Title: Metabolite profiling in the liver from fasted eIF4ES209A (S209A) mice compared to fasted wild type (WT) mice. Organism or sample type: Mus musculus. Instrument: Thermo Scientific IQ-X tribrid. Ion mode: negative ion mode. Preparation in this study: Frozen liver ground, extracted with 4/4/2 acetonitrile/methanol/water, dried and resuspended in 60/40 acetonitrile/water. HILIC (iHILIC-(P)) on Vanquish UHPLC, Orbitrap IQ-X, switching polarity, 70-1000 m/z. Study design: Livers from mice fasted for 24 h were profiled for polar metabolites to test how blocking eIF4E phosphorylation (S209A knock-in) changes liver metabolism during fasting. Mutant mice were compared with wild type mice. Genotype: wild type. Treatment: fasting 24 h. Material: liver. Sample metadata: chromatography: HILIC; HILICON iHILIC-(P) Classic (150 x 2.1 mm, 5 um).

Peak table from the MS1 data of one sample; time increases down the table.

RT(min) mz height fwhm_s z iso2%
13.70 187.934 2.9e4 12 - -
13.70 548.746 2.7e4 11 - -
13.70 424.829 2.6e4 14 - -
13.70 830.579 2.6e4 11 - -
13.70 692.666 2.4e4 11 - -
13.70 203.908 2.4e4 14 - -
13.70 644.667 2.3e4 12 - -
13.70 187.955 2.1e4 14 - -
13.70 100.989 2.0e4 9 - -
13.70 180.932 2.0e4 16 - -
13.70 100.988 2.0e4 9 - -
13.70 147.963 1.9e4 16 - -
13.70 814.605 1.8e4 9 - -
13.70 628.692 1.8e4 11 - -
13.70 309.873 1.6e4 14 - -
13.70 224.883 1.6e4 14 - -
13.70 832.577 1.5e4 8 - -
13.70 198.914 1.4e4 11 - -
13.70 304.888 1.3e4 11 - -
13.73 162.960 1.9e5 14 - -
13.73 366.844 1.6e5 12 - -
13.73 188.939 1.5e5 14 - -
13.73 310.878 1.4e5 12 - -
13.73 304.870 7.3e4 16 - -
13.73 488.782 5.7e4 11 - -
13.73 554.754 3.0e4 11 - -
13.73 368.842 2.4e4 11 - -
13.73 164.978 2.4e4 14 - -
13.73 610.720 2.3e4 11 - -
13.73 204.971 2.2e4 14 - -
13.73 284.898 2.0e4 11 - -
13.73 572.727 1.9e4 11 - -
13.73 288.896 1.9e4 14 - -
13.73 447.806 1.7e4 11 - -
13.73 391.839 1.6e4 12 - -
13.73 490.781 1.5e4 12 - -
13.73 764.607 1.4e4 9 - -
13.73 546.767 1.4e4 11 - -
13.76 228.932 8.4e4 12 - -
13.76 432.816 7.0e4 12 - -
13.76 350.870 4.3e4 11 - -
13.76 472.808 2.1e4 11 - -
13.76 416.842 1.4e4 11 - -
13.76 309.894 1.4e4 12 - -
13.78 166.957 2.3e5 16 - -
13.81 118.964 2.9e4 6 - -
13.81 96.988 2.5e4 17 - -
13.86 116.964 4.8e4 25 - -
13.86 100.989 2.2e4 11 - -
13.89 123.902 7.9e4 110 - -
13.89 125.900 3.3e4 156 - -
13.89 116.964 3.1e4 10 - -
13.89 93.019 1.4e4 10 - -
13.94 127.897 1.3e4 46 - -
13.99 93.019 1.7e4 6 - -
14.02 113.024 7.1e4 74 1 -
14.02 91.030 3.4e4 13 - -
14.02 114.902 1.6e4 253 - -
14.05 121.041 2.4e5 254 - -
14.05 94.981 1.6e5 253 - -
14.05 125.024 3.0e4 254 - -
14.05 145.062 2.3e4 251 - -
14.05 107.934 1.9e4 242 - -
14.07 238.891 1.8e4 124 - -
14.07 124.007 1.6e4 101 - -
14.10 112.052 4.6e4 253 - -
14.10 97.029 2.3e4 253 - -
14.10 83.014 2.0e4 253 - -
14.10 154.062 1.4e4 65 - -
14.13 145.098 2.3e4 145 - -
14.18 143.035 4.1e4 253 1 -
14.18 195.051 3.7e4 157 - -
14.18 135.030 1.7e4 248 - -
14.18 170.997 1.6e4 248 - -
14.18 240.160 1.5e4 126 - -
14.20 73.029 3.1e4 251 - -
14.20 118.051 2.7e4 250 - -
14.23 74.025 9.5e4 30 - -
14.26 103.040 1.3e5 52 - -
14.26 161.045 6.6e4 253 - -
14.26 105.936 3.8e4 254 - -
14.26 306.076 3.1e4 221 - -
14.28 115.040 3.5e4 149 - -
14.31 101.024 2.2e5 253 - -
14.33 88.040 1.3e5 253 - -
14.33 93.019 1.7e4 28 - -
14.33 122.044 1.7e4 253 - -
14.33 123.045 1.4e4 251 - -
14.36 131.035 3.6e4 193 - -
14.36 99.009 1.5e4 177 - -
14.39 82.030 4.6e4 196 - -
14.39 71.014 1.9e4 251 - -
14.41 96.970 1.7e5 8 - -
14.44 91.030 3.1e4 9 - -
14.49 135.050 1.8e4 253 - -
14.52 91.030 3.3e4 13 - -
14.52 114.056 2.7e4 253 - -
14.52 127.051 2.6e4 253 - -
14.52 115.004 1.7e4 43 - -
14.62 146.966 2.1e4 227 - -
14.65 94.993 6.3e4 50 - -
14.73 103.040 1.3e5 41 - -
14.73 87.009 4.3e4 105 - -
14.73 100.040 3.9e4 253 - -
14.73 142.051 3.2e4 58 - -
14.73 115.004 1.7e4 36 - -
14.75 74.025 8.9e4 6 - -
14.75 96.009 5.0e4 109 - -
14.75 78.959 4.4e4 250 - -
14.75 93.019 1.8e4 19 - -
14.75 99.045 1.4e4 253 - -
14.78 91.030 2.7e4 8 - -
14.81 84.009 2.3e4 251 - -
14.83 94.993 6.0e4 8 - -
14.94 74.025 9.0e4 14 - -
14.94 111.020 6.2e4 72 - -
14.96 116.072 3.1e4 253 - -
14.99 185.112 1.3e4 253 - -
15.01 96.970 1.8e5 216 - -
15.01 74.025 9.7e4 30 - -
15.01 160.061 1.4e4 251 - -
15.04 135.945 1.5e4 254 - -
15.07 111.020 6.0e4 6 - -
15.07 113.024 5.6e4 60 - -
15.09 130.087 4.7e4 104 - -
15.09 141.019 1.4e4 251 - -
15.17 128.035 2.2e5 251 - -
15.20 194.906 3.8e4 229 - -
15.25 115.004 1.4e4 8 - -
15.28 93.001 2.1e5 8 - -
15.28 96.960 2.4e4 246 - -
15.33 75.009 3.8e4 126 - -
15.35 157.123 1.9e4 251 - -
15.38 166.054 1.4e5 93 - -
15.41 112.986 4.4e4 240 - -
15.41 91.030 3.3e4 38 - -
15.41 129.019 1.8e4 250 - -
15.43 134.895 1.7e4 226 - -
15.46 116.928 1.8e5 179 - -
15.46 212.075 3.8e4 250 - -
15.49 126.056 1.5e4 251 - -
15.51 179.056 4.6e4 250 - -
15.54 111.020 6.5e4 31 - -
15.62 94.993 6.5e4 47 - -
15.62 243.062 1.5e4 250 - -
15.67 91.030 3.0e4 11 - -
15.67 115.004 1.5e4 16 - -
15.72 124.040 5.1e4 253 - -
15.72 96.009 5.0e4 20 1 -
15.75 94.993 6.5e4 34 - -
15.75 123.902 5.0e4 50 - -
15.75 93.019 2.1e4 24 - -
15.77 93.001 2.3e5 44 - -
15.82 74.991 4.9e4 192 - -
15.85 116.035 3.1e4 134 - -
15.85 91.030 3.0e4 13 - -
15.85 248.973 2.9e4 63 - -
15.85 115.076 2.1e4 251 - -
15.85 266.089 1.5e4 248 - -
15.88 130.087 4.4e4 56 - -
15.88 283.264 2.3e4 250 - -
15.90 98.967 3.1e4 250 - -
15.93 166.054 1.4e5 50 - -
15.93 219.175 2.9e4 251 - -
15.93 93.019 1.9e4 13 - -
15.98 279.233 2.3e4 248 - -
16.03 111.020 6.7e4 13 - -
16.06 96.009 4.7e4 22 - -
16.06 91.030 2.9e4 24 - -
16.09 235.170 2.1e4 250 - -
16.11 93.001 2.3e5 14 - -
16.14 142.051 3.2e4 193 - -
16.16 113.024 5.1e4 33 - -
16.19 93.019 2.1e4 17 - -
16.22 129.039 1.4e4 250 - -
16.27 100.986 9.7e4 77 - -
16.27 115.004 1.4e4 30 - -
16.32 85.029 4.3e4 253 - -
16.35 135.045 1.6e4 250 - -
16.40 96.009 4.9e4 14 - -
16.40 93.019 1.9e4 9 - -
16.43 157.050 1.9e4 248 - -
16.48 103.040 1.1e5 14 - -
16.50 121.029 8.3e4 210 - -
16.53 102.056 7.9e4 253 - -
16.53 281.248 1.8e4 248 - -
16.53 119.035 1.6e4 250 - -
16.56 255.233 1.3e5 250 1 -
16.56 91.030 3.1e4 19 - -
16.58 93.001 2.4e5 36 - -
16.58 99.926 1.5e4 235 - -
16.61 117.929 2.2e4 224 - -
16.63 111.020 6.4e4 8 - -
16.66 91.030 3.0e4 30 - -
16.69 76.970 2.1e4 253 - -
16.71 93.019 1.9e4 24 - -
16.71 115.004 1.4e4 11 - -
16.77 111.020 6.4e4 8 - -
16.82 74.025 9.0e4 25 - -
16.82 641.090 1.6e4 250 - -
16.82 99.009 1.6e4 52 - -
16.84 111.020 6.3e4 6 - -
16.84 93.034 2.9e4 253 - -
16.87 166.054 1.5e5 41 - -
16.87 94.993 6.4e4 63 - -
16.90 87.009 4.7e4 146 - -
16.92 93.001 2.4e5 9 - -
16.92 130.051 2.1e4 251 - -
16.92 166.023 1.6e4 234 - -
17.00 96.009 5.2e4 60 - -
17.03 112.986 3.5e4 8 - -
17.03 115.004 1.4e4 27 - -
17.05 103.040 1.2e5 52 - -
17.05 116.035 3.4e4 118 - -
17.05 94.001 1.5e4 251 - -
17.08 111.020 6.8e4 8 - -
17.13 143.915 6.0e4 234 - -
17.21 93.001 2.4e5 6 - -
17.24 113.024 4.7e4 67 - -
17.29 114.020 1.9e4 246 - -
17.34 111.020 6.8e4 22 - -
17.34 97.041 1.8e4 251 - -
17.37 165.019 1.7e5 238 - -
17.37 130.087 4.2e4 72 - -
17.37 122.025 2.8e4 251 - -
17.37 91.030 2.6e4 17 - -
17.39 116.929 1.3e5 14 - -
17.39 94.993 6.9e4 33 - -
17.42 82.030 4.6e4 57 - -
17.44 95.025 2.7e4 250 - -
17.47 93.019 2.2e4 30 - -
17.52 309.171 1.5e4 245 - -
17.55 111.020 6.8e4 14 1 -
17.55 75.009 4.0e4 124 - -
17.55 86.025 2.5e4 248 - -
17.55 129.056 2.0e4 250 - -
17.63 101.061 1.7e4 251 - -
17.68 93.019 2.0e4 9 - -
17.68 111.009 1.5e4 251 - -
17.71 100.986 8.6e4 14 - -
17.71 91.024 1.6e4 27 - -
17.73 103.040 1.0e5 16 - -
17.73 99.009 1.5e4 16 - -
17.73 88.004 1.4e4 251 - -
17.76 98.025 1.4e5 250 - -
17.76 74.991 5.2e4 27 - -
17.78 74.025 9.4e4 52 - -
17.78 121.029 8.4e4 38 - -
17.78 131.035 3.3e4 60 1 -
17.78 94.030 2.5e4 251 - -
17.78 92.025 2.2e4 24 - -
17.81 93.001 2.4e5 11 - -
17.81 112.986 4.1e4 11 - -
17.81 102.020 1.9e4 251 - -
17.84 92.022 3.3e4 250 - -
17.84 87.045 2.6e4 251 - -
17.84 112.040 2.2e4 253 - -
17.86 83.025 2.3e4 113 - -
17.86 137.036 1.4e4 248 - -
17.92 115.040 3.6e4 102 - -
17.92 109.041 3.3e4 243 - -
17.92 156.943 1.6e4 191 - -
17.94 166.054 1.5e5 64 - -
17.94 89.043 3.2e4 251 - -
17.97 147.030 2.5e4 242 - -
17.97 99.009 1.6e4 6 - -
17.99 111.020 7.0e4 16 - -
17.99 90.971 6.6e4 235 - -
17.99 117.019 5.0e4 250 - -
17.99 99.020 1.6e4 248 - -
